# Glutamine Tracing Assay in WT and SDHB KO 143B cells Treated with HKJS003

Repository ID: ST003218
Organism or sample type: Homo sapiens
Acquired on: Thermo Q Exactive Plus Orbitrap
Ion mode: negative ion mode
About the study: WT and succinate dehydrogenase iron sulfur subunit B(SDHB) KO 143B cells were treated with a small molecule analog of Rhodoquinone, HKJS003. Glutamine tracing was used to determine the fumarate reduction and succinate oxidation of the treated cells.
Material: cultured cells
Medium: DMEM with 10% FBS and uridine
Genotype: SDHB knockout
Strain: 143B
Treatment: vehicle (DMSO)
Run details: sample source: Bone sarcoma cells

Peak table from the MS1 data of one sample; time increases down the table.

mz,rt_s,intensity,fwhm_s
144.865,446,1.1e5,25
201.088,446,1.1e5,17
284.115,446,9.5e4,9
191.019,446,8.0e4,13
201.802,446,7.1e4,16
136.877,447,2.6e5,13
152.883,447,2.4e5,17
138.874,447,2.3e5,13
287.912,447,2.0e5,22
243.100,447,1.3e5,12
212.928,447,9.1e4,9
253.121,447,8.4e4,13
269.116,447,8.3e4,15
227.069,447,7.7e4,9
289.909,447,7.1e4,22
253.084,447,6.6e4,12
266.116,447,5.7e4,10
231.100,447,5.1e4,9
338.966,448,1.9e5,7
406.903,448,1.5e5,19
302.990,448,1.3e5,7
349.017,448,1.0e5,9
426.994,448,6.2e4,9
155.910,449,3.0e5,22
114.030,449,2.9e5,13
192.051,449,2.6e5,10
150.886,449,2.1e5,17
174.946,449,1.8e5,19
132.945,449,1.5e5,20
270.798,449,1.4e5,14
208.845,449,9.5e4,7
140.872,449,8.9e4,7
146.862,449,8.6e4,14
383.143,449,7.1e4,16
338.895,449,7.1e4,20
127.075,449,6.1e4,7
556.965,449,5.7e4,6
304.987,449,5.2e4,7
328.757,449,5.1e4,7
271.040,449,5.0e4,7
252.055,449,1.4e5,10
362.027,449,7.2e4,16
78.958,450,4.2e5,17
276.932,450,3.7e5,21
306.077,450,3.2e5,20
169.097,450,3.1e5,22
363.023,450,3.0e5,13
157.907,450,2.3e5,22
145.061,450,2.2e5,12
193.013,450,1.7e5,13
196.064,450,1.2e5,7
244.167,450,1.1e5,10
198.809,450,1.0e5,23
371.009,450,1.0e5,12
267.035,450,9.9e4,13
116.003,450,8.4e4,9
315.905,450,6.4e4,22
307.073,450,6.3e4,20
233.924,451,1.7e5,22
335.903,451,1.0e5,20
336.899,452,3.7e5,20
311.912,452,2.1e5,21
329.923,452,2.0e5,20
259.921,452,1.3e5,20
142.040,452,9.1e4,7
396.865,452,7.9e4,19
380.906,452,7.4e4,17
277.932,452,7.4e4,20
369.128,452,7.0e4,14
278.938,452,5.3e4,14
311.042,452,5.1e4,12
287.050,452,5.0e4,13
389.019,452,6.7e4,13
260.918,452,6.5e4,20
287.043,452,5.4e4,14
207.068,453,4.2e5,16
364.889,453,1.8e5,21
120.019,453,1.8e5,7
144.869,453,1.4e5,16
117.020,453,1.3e5,7
155.036,453,1.2e5,7
199.073,453,1.2e5,7
169.051,453,1.1e5,7
176.046,453,1.1e5,6
110.898,453,1.0e5,22
203.093,453,9.8e4,7
159.030,453,8.7e4,7
187.073,453,8.7e4,6
213.078,453,8.5e4,7
156.041,453,7.9e4,6
177.041,453,7.7e4,7
172.070,453,7.0e4,6
164.082,453,6.9e4,6
203.057,453,6.3e4,6
238.085,453,5.6e4,4
189.041,453,5.2e4,6
441.001,453,5.7e4,11
252.942,455,3.6e5,19
152.046,455,2.1e5,7
248.054,455,2.0e5,21
257.925,455,1.9e5,20
97.003,455,1.6e5,16
132.019,455,1.4e5,7
146.054,455,1.1e5,6
206.072,455,1.1e5,13
111.055,455,1.1e5,10
205.072,455,1.1e5,9
286.049,455,1.1e5,12
76.003,455,1.0e5,6
134.071,455,1.0e5,7
97.972,455,8.3e4,17
84.019,455,8.3e4,6
127.050,455,8.2e4,13
162.030,455,7.5e4,7
232.094,455,7.3e4,20
168.041,455,6.6e4,6
268.914,455,5.8e4,14
233.934,455,5.6e4,14
225.055,455,5.2e4,7
269.014,455,5.1e4,9
445.158,455,5.5e4,12
91.029,456,4.1e5,6
131.889,456,3.4e5,19
346.891,456,2.8e5,17
94.003,456,2.3e5,6
160.062,456,2.1e5,23
310.902,456,1.8e5,19
126.030,456,1.4e5,33
108.901,456,1.4e5,25
188.057,456,1.4e5,7
104.024,456,1.3e5,6
348.889,456,1.2e5,17
137.046,456,1.1e5,6
127.014,456,1.1e5,98
275.935,456,1.0e5,20
109.003,456,9.8e4,6
320.093,456,8.9e4,10
153.030,456,8.1e4,10
94.040,456,8.0e4,6
185.046,456,7.2e4,6
209.067,456,7.0e4,14
371.137,456,5.8e4,12
155.045,456,5.8e4,7
251.945,458,9.7e4,19
163.039,458,9.2e4,30
72.942,458,9.1e4,17
140.975,458,9.1e4,10
302.928,458,7.3e4,16
288.121,458,5.9e4,13
197.957,459,3.0e5,19
234.931,459,1.7e5,20
199.953,459,1.4e5,17
292.892,459,1.4e5,18
288.877,459,1.3e5,12
370.869,459,1.1e5,15
328.925,459,9.9e4,16
200.951,459,9.1e4,16
112.922,459,7.6e4,6
348.087,459,7.1e4,16
236.928,459,6.9e4,17
142.972,459,6.7e4,7
347.891,459,5.9e4,14
242.961,459,5.4e4,16
286.880,459,1.7e5,13
161.056,460,1.6e5,14
146.866,460,1.5e5,17
112.998,460,1.2e5,30
203.069,460,7.6e4,13
70.945,460,7.2e4,16
177.859,460,5.1e4,9
134.883,462,2.2e5,16
254.939,462,1.6e5,19
209.094,462,9.1e4,7
102.018,462,8.9e4,22
253.942,462,6.8e4,19
346.879,462,6.6e4,17
365.889,462,5.2e4,16
287.142,462,3.9e5,12
312.091,462,1.2e5,20
366.886,462,1.1e5,20
326.065,463,2.8e5,9
311.094,463,2.1e5,20
176.056,463,2.0e5,10
150.886,463,1.9e5,9
268.902,463,1.5e5,6
154.946,463,1.4e5,22
121.032,463,1.4e5,19
266.804,463,1.2e5,5
234.922,463,1.1e5,21
175.072,463,9.6e4,6
247.041,463,9.3e4,19
203.103,463,8.5e4,6
180.859,463,8.3e4,16
202.803,463,8.1e4,7
189.088,463,8.1e4,9
284.775,463,8.0e4,5
290.906,463,7.8e4,4
110.925,463,7.5e4,23
248.071,463,6.6e4,16
247.061,463,6.4e4,7
198.051,463,5.9e4,7
328.757,463,5.6e4,4
282.778,463,5.3e4,4
245.125,463,5.3e4,4
236.078,463,5.3e4,9
318.010,464,3.4e5,7
282.034,464,2.8e5,6
268.801,464,2.2e5,4
360.011,464,1.6e5,5
438.985,464,1.0e5,4
250.093,464,8.2e4,8
358.126,464,7.9e4,7
270.899,464,5.4e4,6
117.018,465,3.1e5,19
207.089,465,2.2e5,16
208.086,465,2.0e5,13
239.077,465,1.9e5,9
217.018,465,1.6e5,7
192.066,465,1.5e5,30
241.029,465,1.5e5,4
187.097,465,1.3e5,39
217.021,465,1.2e5,7
205.052,465,1.0e5,6
180.989,465,5.8e4,19
230.986,465,5.4e4,4
329.153,465,1.0e5,6
245.924,465,6.5e4,4
116.024,466,3.5e5,7
214.073,466,2.9e5,13
132.867,466,2.6e5,39
228.089,466,2.2e5,7
225.089,466,2.2e5,7
212.094,466,2.0e5,13
183.067,466,1.9e5,13
158.081,466,1.9e5,20
158.035,466,1.7e5,6
203.093,466,1.7e5,13
191.057,466,1.7e5,13
205.072,466,1.6e5,14
178.061,466,1.6e5,13
211.073,466,1.6e5,6
229.084,466,1.5e5,6
230.105,466,1.5e5,6
199.062,466,1.4e5,13
142.050,466,1.4e5,34
135.029,466,1.2e5,13
172.051,466,1.2e5,6
240.089,466,1.2e5,3
170.046,466,1.2e5,10
232.084,466,1.2e5,7
223.074,466,1.1e5,5
227.069,466,1.1e5,4
230.068,466,9.1e4,4
191.019,466,8.9e4,10
282.111,466,7.9e4,9
238.109,466,7.8e4,16
259.095,466,7.7e4,3
258.982,466,7.4e4,5
217.072,466,7.3e4,6
231.088,466,7.2e4,4
258.100,466,7.1e4,4
296.127,466,7.0e4,4
239.069,466,6.9e4,3
229.073,466,6.8e4,7
222.078,466,6.8e4,4
471.080,466,6.8e4,6
170.832,466,6.6e4,7
240.100,466,6.5e4,4
221.067,466,6.5e4,4
257.116,466,6.3e4,9
253.084,466,6.2e4,9
266.081,466,6.1e4,4
246.100,466,6.1e4,9
247.920,466,6.0e4,5
234.100,466,5.6e4,6
412.970,466,5.5e4,4
271.095,466,5.3e4,4
97.110,466,5.2e4,6
244.120,466,5.1e4,4
257.080,466,5.0e4,4
248.919,466,1.6e5,8
353.014,466,1.0e5,6
195.810,468,3.8e5,7
246.922,468,2.9e5,8
88.003,468,2.7e5,23
199.804,468,2.6e5,7
134.864,468,1.7e5,40
295.055,468,1.5e5,7
369.121,468,1.4e5,10
136.862,468,1.1e5,7
260.980,468,7.2e4,7
173.117,468,6.5e4,23
213.149,468,6.2e4,17
355.011,468,6.4e4,6
293.011,469,3.1e5,8
295.007,469,1.0e5,9
233.968,469,9.7e4,4
110.975,469,9.5e4,14
329.006,469,8.6e4,7
200.173,469,6.2e4,7
366.058,469,5.7e4,6
178.006,470,3.1e5,7
116.034,470,1.7e5,44
134.071,470,1.7e5,10
317.050,470,1.4e5,5
218.104,470,1.3e5,60
151.062,470,1.3e5,9
140.045,470,1.2e5,13
177.041,470,1.1e5,6
107.037,470,9.9e4,11
330.004,470,8.9e4,7
135.019,470,8.4e4,9
99.044,470,6.4e4,20
141.030,470,6.2e4,6
115.050,470,5.7e4,7
347.075,472,4.1e5,10
116.927,472,1.4e5,11
103.998,472,1.0e5,31
105.018,472,1.0e5,26
99.008,472,9.7e4,31
175.072,472,9.4e4,13
118.044,472,9.2e4,10
158.030,472,6.3e4,6
119.072,472,5.7e4,13
378.137,472,1.2e5,7
275.065,472,9.0e4,7
422.114,472,5.5e4,7
200.053,473,3.2e5,9
119.034,473,2.8e5,17
203.028,473,2.5e5,9
133.991,473,2.4e5,41
281.073,473,1.9e5,7
292.017,473,1.7e5,7
400.131,473,1.7e5,6
412.087,473,1.6e5,7
158.043,473,1.4e5,9
249.109,473,1.3e5,10
103.039,473,1.2e5,67
293.029,473,1.1e5,7
374.094,473,1.1e5,8
340.070,473,9.8e4,7
127.075,473,9.5e4,16
302.073,473,8.0e4,7
413.085,473,7.9e4,6
135.011,473,7.0e4,9
238.010,473,6.8e4,6
207.012,473,6.7e4,6
105.037,473,6.6e4,11
491.233,473,5.6e4,13
505.249,473,5.4e4,13
358.136,474,9.1e4,7
72.008,475,3.8e5,14
305.104,475,2.4e5,10
212.054,475,2.0e5,9
119.047,475,1.2e5,11
186.038,475,6.7e4,6
155.107,475,6.3e4,16
329.139,475,6.0e4,8
430.157,475,3.8e5,7
664.119,475,1.2e5,11
445.083,475,5.5e4,14
547.169,476,3.3e5,16
78.958,476,2.7e5,7
139.984,476,2.2e5,14
295.102,476,1.4e5,7
194.049,476,1.3e5,10
155.035,476,1.2e5,6
204.089,476,1.1e5,13
546.173,476,8.7e4,12
256.120,476,8.3e4,12
164.115,476,8.0e4,21
117.074,476,8.0e4,21
217.119,476,7.3e4,7
155.070,476,6.4e4,21
463.094,476,6.4e4,14
329.040,476,5.1e4,9
312.047,476,1.1e5,7
499.148,476,5.7e4,11
211.083,478,3.4e5,13
100.984,478,1.3e5,26
271.102,478,1.1e5,9
185.046,478,7.4e4,6
143.034,479,2.9e5,24
205.052,479,6.2e4,7
170.081,479,5.7e4,11
180.059,480,1.0e5,16
141.091,480,8.7e4,24
354.073,480,6.9e4,16
228.990,480,6.9e4,17
74.992,480,6.5e4,17
473.240,480,5.4e4,14
349.162,481,7.8e4,13
397.116,481,5.7e4,11
162.076,482,3.3e5,9
334.126,482,3.3e5,10
192.988,482,2.7e5,13
198.025,482,1.9e5,13
411.165,482,1.1e5,11
307.115,482,9.8e4,18
155.058,482,8.7e4,10
